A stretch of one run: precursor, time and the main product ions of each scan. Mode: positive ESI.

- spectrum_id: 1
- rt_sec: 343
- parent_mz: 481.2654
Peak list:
481.263(100),
262.142(14),
168.117(12),
147.045(11),
254.104(11),
273.104(10),
91.053(10),
185.079(10),
263.905(10),
208.879(10),
308.078(10),
268.122(9),
173.992(9),
334.136(9),
182.078(9),
284.144(9),
337.199(9),
424.719(9)

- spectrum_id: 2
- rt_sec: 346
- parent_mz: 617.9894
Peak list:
341.186(100),
244.130(99),
120.081(91),
266.125(54),
110.073(46),
296.162(37),
395.223(29),
468.245(29),
278.149(28),
147.079(28),
235.118(25),
405.726(24),
195.115(24),
315.159(24),
155.094(23),
342.188(22),
367.236(21),
391.173(21)

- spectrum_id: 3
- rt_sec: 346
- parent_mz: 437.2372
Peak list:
437.239(100),
155.088(22),
129.105(15),
235.138(12),
381.224(12),
262.152(10),
249.110(10),
128.095(9),
363.127(9),
182.857(9),
213.043(9),
263.122(9),
231.100(8),
304.176(8),
117.073(8),
307.810(8),
185.011(8),
375.217(8)

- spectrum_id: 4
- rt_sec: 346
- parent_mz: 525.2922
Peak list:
525.293(100),
116.068(19),
226.159(17),
129.109(13),
134.045(11),
305.262(11),
313.206(11),
224.137(11),
495.246(11),
141.984(11),
257.168(10),
205.079(10),
275.098(10),
302.146(10),
343.198(10),
187.121(10),
130.066(10),
167.093(10)

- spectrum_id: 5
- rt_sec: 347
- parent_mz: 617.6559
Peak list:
244.132(100),
341.184(70),
266.127(35),
110.072(34),
363.186(30),
120.082(28),
573.307(26),
155.098(25),
147.078(24),
245.136(23),
296.161(20),
235.120(18),
500.244(18),
349.183(17),
213.129(17),
116.070(17),
207.128(16),
420.222(16)

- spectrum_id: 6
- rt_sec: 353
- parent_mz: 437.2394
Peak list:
437.238(100),
212.092(46),
130.091(25),
213.116(21),
209.116(20),
93.073(18),
213.049(18),
229.068(18),
98.100(17),
110.072(17),
378.225(16),
84.081(16),
189.027(16),
322.180(14),
90.981(14),
273.183(14),
423.218(14),
374.274(14)

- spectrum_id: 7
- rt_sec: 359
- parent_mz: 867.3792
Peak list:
453.171(100),
454.173(14),
455.172(13),
456.166(7),
453.261(6),
345.880(5),
641.305(5),
213.129(5),
455.268(5),
634.137(5),
633.056(5),
130.084(5),
584.144(5),
731.633(5),
249.104(5),
437.209(5),
635.830(5),
808.850(5)

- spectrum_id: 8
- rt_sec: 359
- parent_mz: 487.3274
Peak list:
487.326(100),
249.114(10),
182.057(9),
445.285(9),
305.165(8),
188.074(8),
105.077(8),
346.967(8),
158.094(8),
247.125(8),
202.876(8),
145.080(8),
317.989(7),
369.215(7),
343.411(7),
332.688(7),
367.119(7),
235.021(7)

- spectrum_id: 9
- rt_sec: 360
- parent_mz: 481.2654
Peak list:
481.264(100),
254.102(15),
172.097(11),
129.105(11),
130.084(10),
248.903(10),
381.189(10),
479.233(10),
149.155(9),
127.120(9),
110.075(9),
343.994(8),
349.226(8),
394.827(8),
183.153(8),
271.156(8),
299.142(8),
316.113(8)

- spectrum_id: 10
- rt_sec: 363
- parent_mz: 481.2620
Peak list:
481.263(100),
172.098(15),
254.103(14),
296.175(10),
82.069(10),
110.093(10),
140.034(9),
130.084(9),
323.213(9),
84.080(9),
285.030(9),
359.794(8),
223.103(8),
112.088(8),
102.055(8),
137.000(8),
196.970(8),
225.022(8)

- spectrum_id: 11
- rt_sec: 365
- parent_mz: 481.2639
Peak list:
481.263(100),
172.100(20),
254.103(11),
125.941(10),
109.053(9),
263.118(9),
185.054(9),
240.084(9),
116.839(9),
299.042(8),
242.072(8),
105.042(8),
137.072(8),
164.930(8),
266.135(8),
338.133(8),
84.048(8),
360.666(8)

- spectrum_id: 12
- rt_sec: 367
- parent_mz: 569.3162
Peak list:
569.323(100),
110.068(23),
157.147(15),
323.163(13),
406.175(13),
84.960(12),
180.080(12),
413.693(12),
230.120(12),
398.865(12),
328.146(12),
127.048(11),
354.161(11),
322.667(11),
303.209(11),
293.179(11),
441.543(11),
157.117(11)

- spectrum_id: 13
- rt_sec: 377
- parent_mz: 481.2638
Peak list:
481.264(100),
172.097(10),
84.083(9),
384.729(7),
116.069(6),
156.107(6),
423.675(6),
241.096(6),
308.043(6),
287.193(6),
305.227(6),
317.167(6),
110.106(6),
227.116(6),
230.961(6),
419.182(6),
252.194(6),
360.860(5)

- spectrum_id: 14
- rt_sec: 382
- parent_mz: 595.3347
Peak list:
335.155(100),
353.166(49),
595.333(20),
317.145(19),
336.159(14),
373.260(12),
342.192(11),
211.147(11),
296.221(11),
539.269(11),
540.274(11),
438.134(11),
244.132(10),
275.138(10),
249.304(10),
423.246(10),
183.159(9),
354.178(9)

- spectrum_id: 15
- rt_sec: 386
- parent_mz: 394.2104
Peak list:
394.213(100),
111.117(96),
223.158(60),
179.031(60),
272.004(60),
109.059(59),
140.065(57),
104.998(56),
285.088(53),
197.107(52),
182.065(50),
212.090(50),
171.016(50),
192.138(50),
214.170(50),
130.109(49),
120.082(48),
208.211(48)

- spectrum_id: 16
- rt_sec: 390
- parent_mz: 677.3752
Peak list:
677.378(100),
516.317(12),
527.290(10),
515.324(9),
497.185(7),
514.108(7),
128.953(6),
360.040(6),
164.931(6),
110.075(6),
266.073(6),
332.112(6),
129.068(6),
307.036(6),
572.304(6),
617.824(6),
593.841(6),
229.159(5)

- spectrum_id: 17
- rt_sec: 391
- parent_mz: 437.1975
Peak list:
437.198(100),
130.085(34),
285.148(33),
173.102(29),
131.065(29),
149.026(29),
200.141(28),
183.031(27),
229.085(26),
212.083(26),
231.221(26),
168.088(25),
309.188(25),
374.181(25),
173.156(25),
211.074(25),
121.108(25),
388.244(25)

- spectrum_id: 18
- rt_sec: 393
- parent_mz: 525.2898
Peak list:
525.292(100),
254.098(13),
523.285(12),
84.081(11),
98.977(11),
120.080(10),
183.147(9),
194.945(9),
337.184(9),
211.097(9),
216.077(8),
357.172(8),
301.229(8),
304.033(8),
466.106(8),
273.225(8),
468.844(8),
273.140(8)

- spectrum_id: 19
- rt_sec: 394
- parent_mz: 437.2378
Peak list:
437.238(100),
151.050(11),
361.282(10),
84.046(9),
356.248(9),
171.112(9),
213.066(9),
203.046(8),
187.153(8),
196.103(8),
99.045(8),
130.087(8),
157.870(8),
296.059(7),
327.114(7),
358.157(7),
417.225(7),
213.101(7)

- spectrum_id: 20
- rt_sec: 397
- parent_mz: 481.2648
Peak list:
481.264(100),
172.101(11),
240.092(10),
425.207(8),
245.076(8),
368.768(8),
281.145(7),
367.712(7),
157.995(7),
254.101(7),
135.083(7),
190.160(7),
258.969(7),
49.968(7),
156.117(7),
279.199(7),
223.943(6),
188.052(6)

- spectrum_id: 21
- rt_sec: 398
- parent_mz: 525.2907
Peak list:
525.290(100),
184.077(18),
295.150(7),
205.159(7),
360.177(7),
362.156(6),
353.198(6),
271.274(6),
186.111(6),
244.989(6),
272.123(6),
172.103(6),
198.108(6),
314.225(6),
435.156(6),
479.114(6),
225.162(6),
325.137(6)

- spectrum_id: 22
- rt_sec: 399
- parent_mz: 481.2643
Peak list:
481.264(100),
254.102(11),
128.040(9),
357.240(8),
172.102(7),
357.030(7),
242.033(6),
100.990(6),
149.111(6),
197.890(6),
199.089(6),
297.159(6),
87.048(6),
154.015(6),
181.138(6),
150.101(5),
150.852(5),
107.086(5)

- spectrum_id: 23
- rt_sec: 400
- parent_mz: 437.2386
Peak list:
437.237(100),
105.035(15),
434.246(14),
220.040(14),
300.836(14),
325.261(14),
254.101(13),
97.073(13),
153.986(13),
90.979(12),
97.974(12),
240.091(12),
305.127(12),
298.105(12),
156.099(12),
378.164(12),
139.086(12),
140.143(12)

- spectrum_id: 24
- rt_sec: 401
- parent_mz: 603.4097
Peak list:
603.413(100),
601.266(34),
347.113(20),
363.196(20),
374.786(16),
301.081(16),
343.242(16),
376.240(15),
172.096(14),
581.232(14),
205.122(14),
209.101(14),
217.107(14),
213.115(13),
342.329(13),
127.093(13),
349.167(13),
225.123(13)

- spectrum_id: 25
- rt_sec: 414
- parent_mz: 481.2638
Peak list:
481.266(100),
129.104(11),
172.099(9),
212.097(8),
327.191(8),
87.043(6),
116.069(6),
224.134(6),
263.211(6),
165.002(6),
185.052(6),
288.833(6),
343.179(6),
373.217(6),
109.103(5),
421.232(5),
176.099(5),
417.130(5)

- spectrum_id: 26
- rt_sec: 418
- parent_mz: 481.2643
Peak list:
481.265(100),
172.095(32),
142.988(12),
168.019(12),
401.132(12),
363.184(12),
152.053(11),
353.208(11),
179.145(11),
161.033(9),
197.144(9),
178.051(9),
160.995(9),
183.005(9),
191.024(9),
236.859(8),
57.079(8),
342.222(8)

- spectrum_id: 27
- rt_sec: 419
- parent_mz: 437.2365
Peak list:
437.241(100),
371.196(13),
121.107(11),
183.066(11),
277.149(10),
278.229(10),
102.053(9),
112.044(9),
155.001(9),
170.079(9),
123.118(9),
161.897(9),
197.135(9),
225.167(9),
163.075(8),
391.240(8),
162.127(8),
239.962(8)

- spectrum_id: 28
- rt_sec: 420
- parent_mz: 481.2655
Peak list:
481.266(100),
172.097(12),
342.237(11),
479.268(11),
254.103(9),
413.221(8),
169.002(8),
185.006(8),
207.045(7),
454.909(7),
136.078(7),
188.029(7),
243.110(7),
263.209(7),
200.958(7),
212.095(7),
253.819(7),
466.338(7)

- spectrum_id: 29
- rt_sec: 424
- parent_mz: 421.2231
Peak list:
421.223(100),
226.108(15),
394.898(8),
136.933(8),
355.233(8),
98.061(8),
213.165(8),
233.187(8),
370.805(7),
110.077(7),
187.028(7),
80.950(7),
256.263(7),
130.087(7),
137.070(7),
264.888(7),
136.060(6),
155.033(6)

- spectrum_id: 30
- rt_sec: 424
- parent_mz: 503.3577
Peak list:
503.360(100),
172.100(14),
133.089(13),
421.216(13),
109.104(12),
437.244(11),
204.036(9),
294.144(9),
313.279(9),
197.055(9),
261.994(9),
156.040(9),
309.154(9),
200.986(8),
375.317(8),
337.816(8),
328.175(8),
476.225(8)

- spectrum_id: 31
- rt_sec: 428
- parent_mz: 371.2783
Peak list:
371.279(100),
172.099(12),
213.109(10),
95.084(10),
160.093(9),
283.175(9),
174.099(9),
240.082(9),
163.100(8),
316.195(8),
131.004(8),
161.013(8),
164.048(8),
303.126(8),
254.101(8),
334.798(8),
120.138(7),
188.120(7)

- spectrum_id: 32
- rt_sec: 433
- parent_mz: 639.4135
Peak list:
639.410(100),
226.117(8),
116.071(6),
263.180(6),
258.097(5),
569.325(5),
361.235(5),
340.075(5),
184.110(5),
63.010(4),
241.149(4),
372.036(4),
537.454(4),
607.900(4),
186.118(4),
429.209(4),
451.220(4),
526.022(4)

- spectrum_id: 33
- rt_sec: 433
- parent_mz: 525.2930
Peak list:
525.295(100),
301.142(26),
184.077(12),
467.208(11),
269.150(10),
465.339(9),
249.115(9),
355.091(8),
302.147(8),
223.153(7),
317.132(7),
93.075(7),
109.105(7),
187.045(7),
189.046(6),
252.106(6),
185.166(6),
324.162(6)

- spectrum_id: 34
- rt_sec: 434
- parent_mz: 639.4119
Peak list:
639.411(100),
406.258(16),
87.045(13),
290.159(12),
569.328(12),
498.872(11),
637.333(10),
301.140(10),
584.828(10),
121.108(9),
109.107(9),
142.060(9),
363.133(9),
112.107(8),
157.129(8),
359.112(8),
446.398(8),
229.161(8)

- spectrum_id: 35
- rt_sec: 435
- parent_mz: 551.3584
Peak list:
551.358(100),
327.231(6),
170.092(4),
172.097(4),
239.057(4),
287.149(3),
301.143(3),
144.072(3),
268.122(3),
271.136(3),
199.090(3),
309.011(3),
335.054(3),
392.114(3),
241.195(3),
255.100(3),
321.198(3),
517.241(3)

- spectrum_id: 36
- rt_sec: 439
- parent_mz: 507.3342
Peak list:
507.336(100),
98.035(7),
345.873(7),
505.081(6),
155.071(6),
200.111(6),
214.124(6),
167.088(6),
332.193(6),
140.077(6),
130.902(6),
157.107(6),
215.990(5),
452.937(5),
135.000(5),
335.250(5),
248.054(5),
250.125(5)

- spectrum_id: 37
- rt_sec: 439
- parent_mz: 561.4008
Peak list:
561.403(100),
172.097(14),
195.115(10),
268.115(9),
254.096(9),
375.160(6),
179.218(6),
332.033(5),
166.105(5),
351.143(5),
253.139(5),
261.249(5),
448.236(5),
243.002(5),
329.194(5),
317.150(5),
419.342(5),
448.266(5)

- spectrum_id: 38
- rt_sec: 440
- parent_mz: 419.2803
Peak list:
419.277(100),
227.066(8),
230.880(8),
205.080(8),
214.095(8),
107.970(7),
336.182(7),
417.293(7),
141.136(7),
251.169(7),
132.044(7),
183.105(7),
144.058(7),
117.078(7),
182.106(7),
213.049(7),
299.198(7),
120.983(7)

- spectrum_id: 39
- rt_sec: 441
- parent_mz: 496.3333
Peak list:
496.333(100),
322.169(35),
90.981(18),
82.073(17),
493.264(16),
434.296(16),
216.140(15),
316.881(13),
89.061(13),
235.138(12),
255.100(12),
479.245(12),
197.130(12),
261.085(12),
240.153(12),
109.103(11),
196.024(11),
234.150(11)

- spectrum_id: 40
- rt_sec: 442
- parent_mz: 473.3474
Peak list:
473.346(100),
172.099(21),
415.260(9),
312.353(8),
123.089(7),
173.104(6),
117.095(6),
208.176(6),
345.238(6),
362.152(6),
94.075(6),
140.998(6),
471.281(6),
408.222(6),
88.047(6),
163.072(6),
158.081(5),
166.087(5)

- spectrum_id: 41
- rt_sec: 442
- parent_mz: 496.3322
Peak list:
496.331(100),
172.100(22),
459.808(15),
322.162(12),
393.193(11),
115.077(10),
451.313(10),
86.103(10),
220.137(10),
400.264(10),
479.246(10),
266.149(9),
151.116(9),
164.931(9),
355.199(9),
441.874(9),
203.083(9),
197.125(9)

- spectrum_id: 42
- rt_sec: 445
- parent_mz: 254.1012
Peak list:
213.039(100),
214.041(26),
184.036(23),
172.097(22),
131.089(15),
87.047(14),
173.131(13),
85.031(12),
215.042(12),
88.081(12),
144.091(12),
129.073(11),
147.119(10),
175.103(10),
106.072(9),
159.120(9),
169.110(9),
141.057(9)

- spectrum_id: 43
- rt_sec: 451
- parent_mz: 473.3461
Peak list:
473.349(100),
387.264(13),
95.088(13),
302.241(12),
229.092(12),
263.035(12),
250.118(12),
197.138(12),
327.230(12),
333.113(12),
167.082(12),
227.069(12),
235.140(12),
87.043(11),
137.096(11),
216.144(11),
176.091(11),
255.122(11)

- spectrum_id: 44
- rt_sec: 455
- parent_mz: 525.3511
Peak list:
525.354(100),
297.243(8),
172.097(7),
301.142(6),
327.225(6),
199.189(4),
318.173(4),
126.064(4),
368.196(4),
89.061(4),
406.252(4),
265.996(4),
291.236(4),
254.141(4),
496.185(4),
156.990(4),
343.221(4),
120.988(4)

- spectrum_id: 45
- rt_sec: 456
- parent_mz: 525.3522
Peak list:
525.352(100),
301.142(8),
172.099(7),
517.951(6),
271.778(6),
255.161(6),
507.334(5),
505.370(5),
267.193(5),
447.289(5),
334.242(5),
447.324(5),
227.119(5),
155.088(4),
222.171(4),
279.129(4),
286.917(4),
87.054(4)

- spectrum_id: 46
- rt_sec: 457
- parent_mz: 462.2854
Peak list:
462.286(100),
402.259(42),
208.136(39),
181.125(31),
290.139(24),
350.157(23),
163.133(13),
182.129(13),
226.145(12),
106.074(8),
163.116(8),
112.972(8),
225.081(8),
150.131(8),
207.099(8),
291.151(8),
210.151(7),
227.151(7)

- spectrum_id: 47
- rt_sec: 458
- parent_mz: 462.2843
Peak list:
462.285(100),
181.123(39),
208.136(36),
402.262(29),
350.159(28),
209.139(25),
290.140(21),
163.116(19),
226.143(14),
230.117(11),
147.041(10),
190.124(9),
216.101(9),
268.154(9),
247.956(9),
135.120(8),
182.130(8),
351.155(8)

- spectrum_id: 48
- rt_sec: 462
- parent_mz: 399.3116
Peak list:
399.311(100),
397.239(15),
311.294(14),
315.189(10),
343.220(10),
338.420(10),
129.020(9),
185.079(8),
283.269(8),
212.090(8),
215.187(8),
183.059(8),
273.103(7),
158.999(7),
228.007(7),
188.000(7),
343.282(7),
175.093(7)

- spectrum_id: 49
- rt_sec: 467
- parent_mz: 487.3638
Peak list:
487.368(100),
250.071(9),
381.656(8),
156.938(7),
311.292(7),
172.099(7),
354.106(7),
120.986(7),
175.080(7),
180.783(6),
281.099(6),
332.859(6),
207.103(6),
195.106(6),
338.139(6),
235.103(6),
387.038(6),
485.281(6)

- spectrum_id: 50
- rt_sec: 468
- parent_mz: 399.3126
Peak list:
399.311(100),
397.238(14),
91.059(4),
184.102(3),
201.040(3),
379.318(3),
133.088(3),
356.193(3),
136.125(3),
161.000(3),
225.111(3),
362.842(3),
148.946(3),
297.337(3),
159.012(3),
273.252(3),
305.103(3),
311.301(3)

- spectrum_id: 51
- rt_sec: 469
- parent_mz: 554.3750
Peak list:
554.377(100),
447.293(7),
153.057(7),
172.098(6),
389.255(5),
313.200(5),
308.155(5),
207.134(5),
217.028(5),
86.098(4),
388.255(4),
197.119(4),
217.063(4),
277.090(4),
529.372(4),
100.077(4),
236.184(4),
253.120(4)

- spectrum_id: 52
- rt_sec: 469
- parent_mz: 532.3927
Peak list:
532.391(100),
172.099(62),
89.048(42),
143.974(39),
58.913(38),
184.889(38),
99.079(37),
100.087(36),
315.163(35),
229.165(34),
317.242(34),
359.231(32),
242.123(32),
324.896(32),
83.031(31),
87.045(31),
165.093(31),
214.028(31)

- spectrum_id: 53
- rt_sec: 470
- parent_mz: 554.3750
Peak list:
554.375(100),
447.299(5),
389.252(5),
216.139(5),
331.208(5),
290.137(4),
234.152(4),
551.352(4),
280.149(3),
117.094(3),
244.133(3),
552.376(3),
184.893(3),
371.240(3),
97.065(3),
161.061(3),
216.100(2),
530.453(2)

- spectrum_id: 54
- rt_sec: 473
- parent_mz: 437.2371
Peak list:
437.239(100),
342.807(8),
208.977(8),
435.284(8),
167.087(8),
175.037(7),
218.153(7),
194.166(7),
172.104(7),
187.175(7),
322.192(7),
191.095(7),
199.150(7),
213.086(7),
225.075(7),
117.077(6),
217.197(6),
380.006(6)

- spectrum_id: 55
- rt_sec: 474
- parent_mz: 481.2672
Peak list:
481.265(100),
172.098(14),
254.103(9),
158.080(9),
177.116(8),
290.331(7),
173.102(7),
139.081(7),
315.198(7),
461.426(7),
191.912(6),
396.258(6),
167.090(6),
278.923(6),
423.266(6),
360.376(6),
229.032(6),
343.227(6)

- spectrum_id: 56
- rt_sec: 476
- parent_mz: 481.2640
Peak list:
481.263(100),
213.075(12),
281.055(10),
206.097(8),
350.781(8),
365.195(8),
131.088(7),
253.117(7),
421.261(7),
163.075(7),
315.188(7),
461.432(7),
193.090(7),
225.141(7),
301.067(7),
367.228(7),
398.906(7),
130.084(6)

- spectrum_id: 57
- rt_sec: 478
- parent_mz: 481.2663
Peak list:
481.265(100),
205.118(15),
172.097(15),
359.166(12),
254.102(11),
95.086(10),
227.057(10),
479.327(10),
225.140(8),
344.203(7),
90.981(7),
149.072(7),
191.073(7),
300.075(7),
82.943(6),
155.001(6),
479.536(6),
190.033(6)

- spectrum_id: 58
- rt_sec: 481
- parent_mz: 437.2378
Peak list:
437.239(100),
172.094(13),
185.894(13),
184.889(10),
435.235(9),
367.955(8),
131.168(8),
275.784(8),
171.789(7),
287.183(7),
421.191(7),
169.085(7),
177.884(7),
296.977(7),
377.225(7),
212.086(7),
224.113(7),
294.922(7)

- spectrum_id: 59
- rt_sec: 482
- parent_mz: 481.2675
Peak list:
481.264(100),
172.097(11),
158.084(8),
334.726(8),
249.155(8),
437.256(7),
273.111(7),
142.020(7),
332.902(7),
211.066(6),
243.033(6),
275.069(6),
212.089(6),
283.265(6),
472.994(6),
145.838(6),
146.942(6),
163.116(6)

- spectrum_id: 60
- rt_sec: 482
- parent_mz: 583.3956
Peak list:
583.397(100),
305.248(14),
184.894(12),
334.173(9),
87.045(8),
525.291(7),
507.334(6),
301.861(6),
580.363(6),
543.795(6),
423.046(6),
242.849(6),
62.033(6),
242.902(6),
320.134(6),
564.388(6),
279.165(5),
171.037(5)

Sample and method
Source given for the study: environmental samples
MS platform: maXis
Preparation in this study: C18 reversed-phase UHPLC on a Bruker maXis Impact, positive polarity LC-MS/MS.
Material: bacterial isolate
Setting: cave
Dataset: Cave Bacteria Metabolic Profiling
